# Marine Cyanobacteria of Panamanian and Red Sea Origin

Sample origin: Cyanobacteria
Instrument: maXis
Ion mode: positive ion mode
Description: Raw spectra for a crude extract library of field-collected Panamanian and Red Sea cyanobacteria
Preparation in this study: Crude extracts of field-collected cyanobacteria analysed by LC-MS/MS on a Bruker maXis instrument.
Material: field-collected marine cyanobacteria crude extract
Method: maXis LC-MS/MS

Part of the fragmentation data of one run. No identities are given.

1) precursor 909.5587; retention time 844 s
[909.551, 100] [631.250, 78] [632.252, 32] [581.216, 30] [555.234, 15] [558.209, 13] [587.265, 11] [582.212, 10] [537.224, 8] [599.224, 8] [588.259, 7] [613.240, 7] [556.242, 7] [633.261, 6]

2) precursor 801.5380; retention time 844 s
[801.531, 100] [525.285, 15] [136.109, 4] [777.552, 4] [773.528, 4] [526.289, 4] [799.538, 4] [524.269, 4] [799.592, 3] [509.252, 3] [788.596, 3] [581.306, 3] [365.223, 3] [137.113, 3]

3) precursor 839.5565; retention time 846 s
[567.299, 100] [839.549, 69] [568.302, 44] [566.290, 37] [569.304, 8]

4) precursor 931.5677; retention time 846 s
[931.560, 100] [579.261, 35] [565.244, 28] [639.285, 22] [899.526, 21] [637.261, 20] [580.271, 17] [608.263, 17] [607.254, 15] [859.534, 15] [640.284, 15] [901.543, 15] [521.263, 14] [902.546, 14]

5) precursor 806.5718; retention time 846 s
[146.117, 100] [806.567, 77] [803.584, 55] [804.595, 51] [525.286, 19] [802.545, 19] [437.235, 16] [762.540, 13] [122.100, 12] [511.261, 10] [463.253, 9] [803.694, 9] [802.699, 9] [553.406, 8]

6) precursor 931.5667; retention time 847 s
[931.557, 100] [639.284, 27] [565.249, 21] [579.263, 20] [607.249, 19] [580.260, 16] [901.546, 15] [552.269, 15] [899.534, 15] [606.252, 13] [913.554, 13] [637.267, 11] [914.548, 10] [640.285, 10]

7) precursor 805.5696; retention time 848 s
[805.562, 100] [803.582, 14] [146.118, 13] [802.538, 8] [787.555, 7] [803.412, 7] [801.519, 7] [525.286, 7] [761.534, 6] [788.552, 5] [122.094, 5] [777.560, 4] [802.356, 4] [762.535, 4]

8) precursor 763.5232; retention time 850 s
[760.573, 100] [761.499, 81] [761.586, 60] [719.491, 58] [759.572, 51] [746.512, 50] [745.505, 43] [720.493, 39] [146.118, 38] [184.079, 25] [122.099, 23] [761.397, 20] [595.315, 19] [536.333, 19]

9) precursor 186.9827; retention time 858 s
[116.972, 100] [118.967, 73] [126.968, 58] [143.960, 45] [99.968, 38] [98.961, 37] [101.965, 36] [161.968, 33] [128.963, 32] [145.954, 31] [117.979, 31] [119.973, 29] [127.974, 25] [141.984, 24]
